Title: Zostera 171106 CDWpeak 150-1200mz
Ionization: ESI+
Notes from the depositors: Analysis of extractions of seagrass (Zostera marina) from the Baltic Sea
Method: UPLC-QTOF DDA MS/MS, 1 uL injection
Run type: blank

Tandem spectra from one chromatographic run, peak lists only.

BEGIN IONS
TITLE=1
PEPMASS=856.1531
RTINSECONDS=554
855.2086 100
856.2085 96
855.7084 1
855.4727 1
END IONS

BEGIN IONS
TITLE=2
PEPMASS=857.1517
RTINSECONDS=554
855.2126 100
855.4366 69
723.6328 67
END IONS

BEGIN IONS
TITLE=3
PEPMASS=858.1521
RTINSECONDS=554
856.4740 100
856.5064 99
END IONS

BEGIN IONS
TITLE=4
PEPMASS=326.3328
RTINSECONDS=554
243.8850 100
245.8796 33
244.8847 16
215.8922 10
246.8798 5
END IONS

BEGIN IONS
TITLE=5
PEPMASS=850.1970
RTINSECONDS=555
355.0702 100
341.0178 53
281.0529 46
266.9989 43
356.0706 24
223.0643 17
342.0213 16
282.0506 11
357.0674 11
343.0181 10
268.0013 10
356.0845 10
221.0861 7
207.0317 7
END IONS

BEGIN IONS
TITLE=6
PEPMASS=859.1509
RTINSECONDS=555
857.2079 100
541.3386 79
288.8895 51
857.4418 46
587.6221 44
225.0836 42
353.0097 40
703.4963 40
663.9482 37
573.4387 35
782.5049 35
335.2171 33
787.5628 33
633.4360 32
END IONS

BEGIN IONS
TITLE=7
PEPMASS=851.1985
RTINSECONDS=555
355.0701 100
267.0000 48
341.0168 47
281.0514 41
356.0721 34
342.0205 16
357.0696 15
207.0342 13
223.0658 13
341.0315 12
282.0508 11
268.0009 9
268.9958 9
343.0163 8
END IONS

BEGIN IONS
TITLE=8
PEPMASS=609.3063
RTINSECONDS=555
531.2388 100
591.2677 92
559.2383 60
463.3038 37
532.2419 31
592.2568 29
283.2615 28
283.2745 23
591.2430 17
255.2321 17
550.2709 16
515.2500 16
282.2802 15
310.3123 15
END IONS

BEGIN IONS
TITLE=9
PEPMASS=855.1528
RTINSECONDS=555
357.0715 100
282.0500 94
355.0673 86
END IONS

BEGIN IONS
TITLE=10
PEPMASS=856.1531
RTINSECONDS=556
855.2078 100
856.2079 99
855.7112 1
END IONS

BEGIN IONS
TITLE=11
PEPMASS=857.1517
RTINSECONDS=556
855.4828 100
855.2049 96
END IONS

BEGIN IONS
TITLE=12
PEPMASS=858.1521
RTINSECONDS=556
856.2101 100
END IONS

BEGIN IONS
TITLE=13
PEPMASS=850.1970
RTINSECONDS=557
355.0702 100
341.0183 58
281.0527 51
267.0005 46
356.0721 19
342.0206 15
207.0317 11
357.0678 10
223.0618 9
282.0537 8
223.0715 8
268.0016 7
343.0184 6
429.0855 5
END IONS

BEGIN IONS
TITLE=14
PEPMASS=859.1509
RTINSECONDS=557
857.1869 100
825.8345 65
712.6248 59
463.3092 53
548.5995 51
857.3629 50
764.8652 47
339.1777 44
END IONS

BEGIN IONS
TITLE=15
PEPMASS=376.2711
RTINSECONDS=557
249.1518 100
303.7392 91
337.2349 84
178.2015 77
335.2210 72
337.1756 63
338.1641 62
237.0695 60
297.2466 59
361.1684 57
297.2262 56
195.0664 52
357.0652 46
336.2715 44
END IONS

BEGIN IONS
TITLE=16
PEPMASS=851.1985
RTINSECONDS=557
355.0709 100
341.0189 67
267.0002 54
281.0501 51
356.0704 32
342.0244 18
282.0552 16
223.0629 15
357.0713 15
207.0335 12
343.0172 11
268.9987 6
268.0048 6
429.0908 5
END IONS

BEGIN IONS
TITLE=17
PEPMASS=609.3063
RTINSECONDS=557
463.3072 100
282.2849 76
283.2647 69
310.3111 45
283.2824 35
282.2719 30
532.2602 27
477.3197 25
571.5035 23
327.3357 23
255.2331 21
464.3128 20
531.2467 19
185.0816 18
END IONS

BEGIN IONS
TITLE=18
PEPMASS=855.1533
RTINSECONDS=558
357.0696 100
343.0168 87
END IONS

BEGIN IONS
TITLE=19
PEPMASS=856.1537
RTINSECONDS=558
281.0512 100
END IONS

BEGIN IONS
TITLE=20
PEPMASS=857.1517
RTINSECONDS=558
855.2237 100
855.1910 78
END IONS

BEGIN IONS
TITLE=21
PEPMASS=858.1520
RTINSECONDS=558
370.0660 100
END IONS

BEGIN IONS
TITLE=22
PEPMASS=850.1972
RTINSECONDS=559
355.0701 100
341.0188 49
267.0001 45
281.0520 44
356.0750 21
357.0711 13
223.0643 13
342.0152 12
282.0561 11
268.0036 9
207.0335 7
221.0811 5
343.0143 4
END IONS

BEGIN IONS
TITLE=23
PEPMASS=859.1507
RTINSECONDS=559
857.2072 100
689.4988 88
345.0099 87
689.5400 77
445.2691 75
341.3260 63
857.2371 61
215.1250 56
702.4463 56
533.3771 55
378.1243 54
431.1146 54
363.2300 54
857.4418 46
END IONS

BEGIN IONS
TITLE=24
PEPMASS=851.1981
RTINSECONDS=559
355.0705 100
266.9998 58
341.0177 54
281.0508 48
356.0705 33
342.0226 15
268.0005 15
223.0624 14
357.0735 13
343.0150 10
282.0565 9
207.0340 9
357.0611 8
371.1022 8
END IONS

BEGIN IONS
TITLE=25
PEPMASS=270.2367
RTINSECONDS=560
158.1532 100
158.1634 24
270.2355 15
159.1589 12
255.1962 12
END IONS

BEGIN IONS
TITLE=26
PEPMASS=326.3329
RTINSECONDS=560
243.8845 100
245.8804 35
215.8936 9
244.8837 8
246.8808 4
END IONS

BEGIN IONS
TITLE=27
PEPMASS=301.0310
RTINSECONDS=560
185.1208 100
252.1555 77
259.2804 53
283.2836 52
271.1485 49
263.0146 48
272.1309 47
169.1056 40
266.2250 39
195.1492 35
185.1265 34
298.9088 34
262.1406 31
269.1010 31
END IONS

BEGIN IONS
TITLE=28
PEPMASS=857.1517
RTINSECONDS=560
855.4480 100
END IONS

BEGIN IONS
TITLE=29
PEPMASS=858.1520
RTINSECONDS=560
412.8656 100
856.2115 81
END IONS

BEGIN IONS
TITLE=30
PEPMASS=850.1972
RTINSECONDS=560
355.0706 100
341.0183 56
266.9993 49
281.0518 38
356.0698 23
223.0650 12
268.0011 11
342.0161 10
207.0318 8
282.0523 7
357.0610 6
221.0817 6
371.0991 6
429.0888 5
END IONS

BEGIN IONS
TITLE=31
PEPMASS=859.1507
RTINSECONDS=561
172.0486 100
815.6477 75
293.1359 73
857.2094 72
573.1175 70
298.7652 69
855.9222 60
END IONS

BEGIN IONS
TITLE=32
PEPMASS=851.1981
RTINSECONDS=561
355.0697 100
341.0203 62
267.0009 51
281.0519 48
356.0715 29
342.0228 14
357.0711 12
223.0677 11
282.0542 10
343.0209 8
429.0911 7
207.0340 7
223.0584 7
283.0491 6
END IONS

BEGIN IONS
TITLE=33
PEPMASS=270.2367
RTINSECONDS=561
158.1523 100
228.2352 26
157.1109 17
159.1563 17
270.2370 15
190.1605 15
229.2349 14
230.2464 12
233.1230 12
175.1448 12
187.1543 12
END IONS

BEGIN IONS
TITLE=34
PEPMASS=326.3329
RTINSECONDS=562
243.8850 100
245.8798 32
215.8884 15
244.8867 7
311.2974 4
END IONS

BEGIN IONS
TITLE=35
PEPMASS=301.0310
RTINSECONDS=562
282.0583 100
243.1061 66
259.1187 66
282.0438 62
283.0451 53
217.8806 52
284.0446 41
273.1015 40
241.2750 39
283.2684 39
203.0298 36
235.2295 36
263.0152 35
259.0314 32
END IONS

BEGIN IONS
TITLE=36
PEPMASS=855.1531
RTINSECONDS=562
283.0598 100
END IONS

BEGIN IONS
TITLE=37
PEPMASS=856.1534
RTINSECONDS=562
855.2076 100
856.2083 98
855.7117 1
856.5096 1
END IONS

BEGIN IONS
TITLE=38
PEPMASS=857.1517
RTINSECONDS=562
855.2183 100
END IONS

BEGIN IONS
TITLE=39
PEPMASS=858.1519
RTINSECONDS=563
856.4470 100
END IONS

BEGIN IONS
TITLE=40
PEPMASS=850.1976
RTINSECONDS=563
355.0702 100
341.0185 52
281.0509 39
266.9982 37
342.0202 20
223.0659 14
356.0653 13
268.0016 12
356.0822 12
357.0743 9
282.0536 7
207.0331 7
267.0156 5
357.0573 4
END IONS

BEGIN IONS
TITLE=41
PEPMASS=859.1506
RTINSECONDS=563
857.1816 100
758.6752 74
857.3925 64
713.9833 59
255.1590 55
857.4796 55
679.5033 54
782.0128 53
420.1178 51
531.4196 51
313.7781 49
617.5181 47
608.9056 45
609.3810 45
END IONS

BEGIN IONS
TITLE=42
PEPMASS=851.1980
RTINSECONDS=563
355.0708 100
341.0197 54
266.9990 53
281.0535 48
356.0713 28
223.0617 19
357.0671 14
267.9995 13
342.0254 12
282.0522 12
342.0107 10
221.0862 9
343.0195 8
207.0332 8
END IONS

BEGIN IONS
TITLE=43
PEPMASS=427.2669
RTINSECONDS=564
311.2952 100
309.2789 42
312.2991 10
387.1577 5
END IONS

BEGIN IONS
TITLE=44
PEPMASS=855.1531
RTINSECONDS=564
358.0615 100
357.0771 81
343.0124 67
END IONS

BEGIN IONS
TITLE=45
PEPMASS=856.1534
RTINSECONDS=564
358.0689 100
END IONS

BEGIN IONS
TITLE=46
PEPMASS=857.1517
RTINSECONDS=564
857.2089 100
856.2087 92
856.6772 1
855.6907 1
856.7244 1
END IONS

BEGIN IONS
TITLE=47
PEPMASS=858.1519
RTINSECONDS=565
399.1798 100
856.2035 90
263.2717 84
699.6552 80
607.5128 78
687.5609 75
856.5109 75
END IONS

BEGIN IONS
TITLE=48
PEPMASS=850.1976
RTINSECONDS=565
355.0690 100
281.0533 48
341.0188 47
266.9993 39
357.0689 21
356.0648 18
356.0788 17
342.0166 12
268.0054 11
223.0621 11
429.0899 6
207.0320 6
283.0552 5
221.0870 5
END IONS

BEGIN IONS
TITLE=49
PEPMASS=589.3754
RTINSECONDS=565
533.2603 100
309.3143 79
556.4041 64
309.3300 58
281.2946 51
267.0066 47
230.1369 42
439.3503 40
384.9490 39
533.2357 37
282.2900 36
400.9810 36
320.2376 33
307.3000 30
END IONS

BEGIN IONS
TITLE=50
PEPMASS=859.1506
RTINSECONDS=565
857.1912 100
859.1422 40
357.2991 39
429.2714 39
534.3989 36
857.2147 36
168.0971 34
756.7289 33
857.4650 33
370.4028 32
355.2776 29
542.2774 29
546.8871 29
317.2525 27
END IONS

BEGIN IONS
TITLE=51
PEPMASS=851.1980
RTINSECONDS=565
355.0703 100
281.0532 59
341.0189 55
267.0005 50
356.0713 25
342.0221 18
357.0647 16
268.0017 13
207.0328 11
282.0539 10
221.0855 8
343.0142 8
223.0647 7
429.0946 7
END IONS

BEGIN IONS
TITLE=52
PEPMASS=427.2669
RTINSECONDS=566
311.2956 100
309.2796 47
310.2779 8
312.2978 6
353.2675 5
END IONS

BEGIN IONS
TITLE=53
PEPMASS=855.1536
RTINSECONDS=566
344.0197 100
356.0709 88
355.0713 88
END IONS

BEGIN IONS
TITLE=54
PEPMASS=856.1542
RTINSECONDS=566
854.5115 100
854.4556 76
225.0579 55
379.1888 54
END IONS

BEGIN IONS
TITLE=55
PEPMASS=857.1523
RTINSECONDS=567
855.2345 100
637.2380 63
855.3846 48
END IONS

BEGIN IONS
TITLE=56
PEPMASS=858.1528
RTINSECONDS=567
559.4246 100
455.2553 69
533.4619 66
411.2373 63
856.3915 63
END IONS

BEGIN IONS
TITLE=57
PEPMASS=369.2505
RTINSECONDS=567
267.0010 100
355.0651 64
175.1485 48
355.0784 48
243.2124 47
161.1343 41
369.2495 31
189.1646 27
266.9880 25
268.0053 23
161.1269 22
217.2022 22
257.2231 20
161.1412 20
END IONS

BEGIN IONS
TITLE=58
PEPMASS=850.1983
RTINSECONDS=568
355.0702 100
341.0181 57
266.9992 54
281.0517 48
356.0711 31
223.0656 13
282.0485 10
357.0701 9
267.9963 7
343.0178 7
342.0230 7
371.1056 7
207.0349 7
268.0092 6
END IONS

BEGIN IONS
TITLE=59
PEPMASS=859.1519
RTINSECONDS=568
639.4197 100
392.2578 55
280.2424 54
857.2123 44
541.4860 43
588.4904 42
559.4331 40
719.9406 40
590.4604 38
307.1880 37
279.1986 36
686.4947 36
405.2964 36
625.8880 36
END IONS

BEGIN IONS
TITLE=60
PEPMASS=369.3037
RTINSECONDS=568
355.0766 100
161.1326 94
266.9991 69
175.1502 64
355.0604 62
243.2152 49
287.2780 37
216.1811 35
163.1546 33
259.2424 27
215.1840 26
324.3242 26
215.1718 24
179.1813 21
END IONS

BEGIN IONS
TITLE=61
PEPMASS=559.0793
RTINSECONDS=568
281.2996 100
525.3173 88
281.3136 81
376.3406 63
542.0374 60
426.3069 55
409.0712 49
524.4045 48
157.0751 46
508.4430 42
281.2919 41
193.1016 37
345.2033 37
187.0883 36
END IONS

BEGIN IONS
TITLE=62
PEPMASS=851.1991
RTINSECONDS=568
355.0701 100
341.0194 57
267.0017 53
281.0526 52
356.0701 26
223.0649 19
342.0180 15
282.0530 12
268.0024 12
357.0737 11
429.0810 10
207.0329 9
357.0571 9
224.0669 7
END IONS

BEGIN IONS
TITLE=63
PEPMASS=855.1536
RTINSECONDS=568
270.0028 100
343.0172 92
267.0032 89
END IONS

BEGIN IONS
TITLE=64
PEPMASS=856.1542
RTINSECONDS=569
481.1112 100
262.1758 96
591.2289 85
357.0830 72
268.9843 68
731.5930 68
END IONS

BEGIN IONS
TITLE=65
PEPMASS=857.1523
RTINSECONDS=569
243.2123 100
855.4491 99
855.2080 94
632.5728 93
302.1738 91
701.5848 91
297.3128 79
604.4667 79
544.0909 72
855.6202 68
283.0560 66
END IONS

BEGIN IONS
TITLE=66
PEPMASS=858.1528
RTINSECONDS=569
230.2447 100
743.4822 90
562.4452 86
856.1929 78
377.1956 76
827.8077 74
503.4036 72
593.3630 72
603.4776 66
856.0641 64
393.2611 62
767.5111 62
682.6364 60
END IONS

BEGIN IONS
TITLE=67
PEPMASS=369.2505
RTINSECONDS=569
161.1315 100
259.2437 87
243.2202 53
267.0012 45
355.0807 39
257.2322 36
287.2689 35
179.1823 33
243.2056 29
175.1522 29
189.1621 28
339.2486 28
229.1938 27
283.2690 25
END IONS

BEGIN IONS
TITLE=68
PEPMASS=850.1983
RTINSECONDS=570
355.0711 100
341.0183 46
266.9984 42
281.0516 31
356.0718 24
357.0744 18
342.0228 18
282.0513 14
341.0327 14
223.0619 10
207.0350 6
221.0863 6
343.0222 6
268.0120 5
END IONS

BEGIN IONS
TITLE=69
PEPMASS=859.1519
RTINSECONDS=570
857.1927 100
477.3275 66
540.1968 62
617.4385 56
631.4490 51
617.5165 49
687.5807 48
617.4786 46
605.4122 44
591.3123 43
407.2553 41
780.5529 41
209.0904 40
163.0744 37
END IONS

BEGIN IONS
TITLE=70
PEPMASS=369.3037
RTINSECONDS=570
369.2989 100
161.1312 7
355.0729 7
259.2390 4
165.1650 3
215.1806 3
203.1811 3
233.2272 3
240.9841 2
243.2107 2
283.2660 2
162.1379 2
219.2098 2
175.1402 2
END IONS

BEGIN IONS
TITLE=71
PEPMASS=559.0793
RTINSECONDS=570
249.1422 100
263.1686 46
213.1926 45
408.1670 44
485.3147 42
461.3448 39
370.2788 36
326.3077 35
471.3482 35
302.2690 33
477.3544 33
520.2904 32
275.1210 31
280.2632 30
END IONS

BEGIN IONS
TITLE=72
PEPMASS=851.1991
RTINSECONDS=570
355.0711 100
281.0518 65
267.0030 62
341.0193 56
356.0720 34
223.0674 25
282.0539 15
268.0022 15
266.9853 14
357.0708 13
342.0138 8
283.2689 8
357.0879 7
268.9944 7
END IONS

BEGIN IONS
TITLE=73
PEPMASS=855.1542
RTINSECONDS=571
342.0217 100
359.0868 86
267.9995 69
283.0482 68
161.1463 65
332.9351 58
277.1598 55
790.1839 55
341.0177 53
649.8341 51
210.1456 48
684.8684 48
708.7432 48
267.0092 46
END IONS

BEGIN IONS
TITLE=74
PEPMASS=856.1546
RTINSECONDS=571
282.1086 100
256.3181 97
560.1441 81
234.9330 78
604.1158 65
437.2777 61
734.4869 59
262.1647 58
345.1279 55
429.2907 55
326.9879 54
367.2456 54
577.5795 54
323.1345 51
END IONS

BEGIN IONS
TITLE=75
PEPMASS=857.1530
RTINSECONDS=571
265.2792 100
600.4765 79
243.8449 74
587.8217 69
351.2190 55
850.3932 53
683.7827 47
528.4755 44
281.1514 43
637.5842 43
385.7762 42
603.5108 38
268.9983 36
313.2274 36
END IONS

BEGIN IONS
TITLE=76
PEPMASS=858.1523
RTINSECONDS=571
856.4715 100
361.1983 86
648.9615 81
791.2521 76
321.1264 70
401.3052 70
705.5335 68
694.8880 62
475.1422 56
700.4769 54
670.2964 52
366.1794 49
380.2796 49
359.1508 48
END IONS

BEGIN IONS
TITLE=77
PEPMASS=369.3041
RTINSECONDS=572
369.2987 100
161.1327 4
243.2094 3
189.1648 2
233.2246 2
339.2462 2
215.1775 1
259.2391 1
201.1686 1
175.1441 1
257.2101 1
272.2393 1
283.2692 1
268.2677 1
END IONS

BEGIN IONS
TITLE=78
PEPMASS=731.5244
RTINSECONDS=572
601.5177 100
475.3345 80
579.5461 74
731.5184 73
477.3520 67
580.5223 62
579.5237 61
181.0809 59
167.0677 49
392.3377 48
602.5168 48
476.3536 47
461.3337 40
629.5120 40
END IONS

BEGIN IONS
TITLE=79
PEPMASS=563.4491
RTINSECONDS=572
282.2989 100
525.2658 78
353.1714 71
433.2936 66
437.3165 61
281.2931 55
347.2458 48
433.3210 47
449.2756 46
153.0553 45
519.3372 45
563.4470 45
522.3759 40
421.2658 38
END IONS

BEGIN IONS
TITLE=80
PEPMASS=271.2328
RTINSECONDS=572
158.1518 100
159.1521 80
230.2384 21
159.9699 16
229.9758 16
254.2407 16
256.2647 16
217.1300 14
233.0733 12
244.9295 12
231.0633 12
END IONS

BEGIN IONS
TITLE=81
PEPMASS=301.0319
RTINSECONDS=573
261.1151 100
189.1682 70
177.1677 57
189.1306 50
201.1624 48
284.8850 48
205.0826 44
212.1472 44
283.1789 44
191.0567 43
251.2215 43
176.9888 39
150.1331 35
192.1723 35
END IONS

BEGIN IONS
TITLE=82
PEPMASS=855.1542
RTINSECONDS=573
371.1162 100
343.0041 98
475.4391 90
267.0321 86
274.2034 74
405.2366 74
458.3157 71
282.0549 64
505.9684 62
635.3553 62
358.0525 60
839.3293 60
699.9331 59
269.9941 57
END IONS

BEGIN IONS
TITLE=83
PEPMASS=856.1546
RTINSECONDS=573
601.5779 100
842.7018 73
269.0060 69
576.5142 59
349.2149 55
399.2506 55
311.7252 53
603.2573 53
503.2668 52
564.0661 45
209.0305 44
227.1362 44
386.1091 42
418.3296 42
END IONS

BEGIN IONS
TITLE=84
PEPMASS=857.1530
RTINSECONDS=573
855.5208 100
475.3109 87
743.5862 84
855.4804 71
363.2169 64
406.2560 58
839.6397 58
855.3413 54
552.8938 52
651.5394 52
637.5516 51
269.1717 48
556.3267 48
240.0628 43
END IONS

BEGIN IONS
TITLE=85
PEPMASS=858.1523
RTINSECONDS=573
491.3541 100
432.1997 87
207.1757 83
463.3037 83
379.2560 80
593.3619 53
618.4641 53
463.2823 50
513.3304 50
703.5060 50
856.4283 50
690.5569 47
340.2324 43
561.8080 43
END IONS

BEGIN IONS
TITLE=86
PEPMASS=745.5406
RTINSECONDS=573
489.3573 100
490.3575 26
195.1030 26
551.4912 20
551.5201 13
453.3764 13
566.5263 11
611.2175 11
606.7957 11
504.3657 10
573.4709 10
238.2561 10
557.3605 10
539.4868 10
END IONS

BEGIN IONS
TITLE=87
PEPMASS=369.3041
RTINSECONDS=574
369.2995 100
267.0006 3
175.1481 2
203.1791 2
217.1990 2
245.2317 2
243.1987 2
163.1478 2
161.1300 2
162.1292 2
287.2793 1
339.2521 1
241.0770 1
189.1646 1
END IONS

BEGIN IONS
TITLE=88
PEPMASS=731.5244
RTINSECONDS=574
475.3344 100
579.5460 80
476.3472 44
601.5021 39
153.0561 31
181.0947 31
565.5118 30
551.5037 30
461.3297 30
661.4979 27
377.2940 24
573.5488 24
579.5082 22
237.1452 21
END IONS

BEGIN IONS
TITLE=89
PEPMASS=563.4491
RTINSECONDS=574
525.2780 100
433.2989 55
563.4428 48
433.2814 42
283.2881 39
250.1871 32
395.2211 28
419.2732 26
308.1981 26
220.2252 25
552.4816 25
335.1431 24
283.2669 21
390.3051 21
END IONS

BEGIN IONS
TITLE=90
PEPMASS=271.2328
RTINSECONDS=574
159.1489 100
230.2446 85
189.9703 58
165.1364 50
163.1547 49
234.1107 47
171.0507 32
235.0591 30
245.2381 30
175.1505 27
231.0757 27
231.1752 27
255.2492 27
204.1852 25
END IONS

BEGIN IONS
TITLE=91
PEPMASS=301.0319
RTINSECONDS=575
153.1324 100
262.1982 80
216.0409 72
261.0789 72
262.1736 72
222.9391 64
190.1616 54
263.0737 51
246.1909 46
287.9695 46
END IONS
